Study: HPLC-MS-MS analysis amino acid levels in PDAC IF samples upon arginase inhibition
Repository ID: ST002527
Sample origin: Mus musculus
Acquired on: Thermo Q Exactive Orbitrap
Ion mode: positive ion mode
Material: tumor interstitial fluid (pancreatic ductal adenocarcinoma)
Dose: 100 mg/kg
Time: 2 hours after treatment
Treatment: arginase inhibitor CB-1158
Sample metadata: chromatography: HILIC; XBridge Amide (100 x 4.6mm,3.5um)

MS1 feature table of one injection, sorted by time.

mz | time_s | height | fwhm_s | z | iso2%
91.058 | 584 | 1.1e5 | 200 | - | -
178.993 | 584 | 1.0e5 | 8 | - | -
123.971 | 584 | 8.3e4 | 39 | - | -
62.982 | 585 | 7.4e5 | 10 | - | -
469.327 | 585 | 1.4e5 | 48 | - | -
111.091 | 585 | 1.1e5 | 17 | - | -
173.983 | 585 | 8.4e4 | 14 | - | -
491.965 | 585 | 7.3e4 | 10 | - | -
190.002 | 587 | 1.5e5 | 54 | - | -
105.022 | 588 | 2.0e5 | 26 | - | -
393.285 | 588 | 1.0e5 | 11 | - | -
92.110 | 588 | 9.3e4 | 8 | - | -
146.025 | 590 | 3.4e5 | 55 | - | -
105.068 | 590 | 1.1e5 | 51 | - | -
105.007 | 590 | 1.1e5 | 8 | - | -
186.967 | 591 | 3.5e5 | 14 | - | -
245.958 | 591 | 1.5e5 | 40 | - | -
105.010 | 591 | 1.4e5 | 17 | - | -
278.944 | 591 | 9.1e4 | 26 | - | -
76.479 | 591 | 8.4e4 | 14 | - | -
77.091 | 591 | 6.7e4 | 125 | - | -
187.007 | 592 | 8.1e5 | 16 | - | -
104.997 | 592 | 7.2e5 | 21 | - | -
269.151 | 592 | 2.6e5 | 19 | - | -
187.016 | 592 | 2.3e5 | 8 | - | -
433.043 | 592 | 2.0e5 | 26 | - | -
105.005 | 594 | 3.6e5 | 10 | - | -
188.191 | 594 | 2.3e5 | 17 | - | -
268.970 | 594 | 2.3e5 | 8 | - | -
185.811 | 594 | 2.3e5 | 21 | - | -
166.017 | 594 | 1.7e5 | 51 | - | -
187.009 | 595 | 4.0e5 | 10 | - | -
104.998 | 595 | 4.0e5 | 21 | - | -
187.025 | 595 | 3.5e5 | 10 | - | -
104.963 | 595 | 2.0e5 | 23 | - | -
244.052 | 595 | 1.8e5 | 51 | - | -
268.880 | 595 | 1.4e5 | 14 | - | -
258.069 | 595 | 1.3e5 | 7 | - | -
314.991 | 595 | 1.0e5 | 20 | - | -
63.778 | 595 | 7.9e4 | 11 | - | -
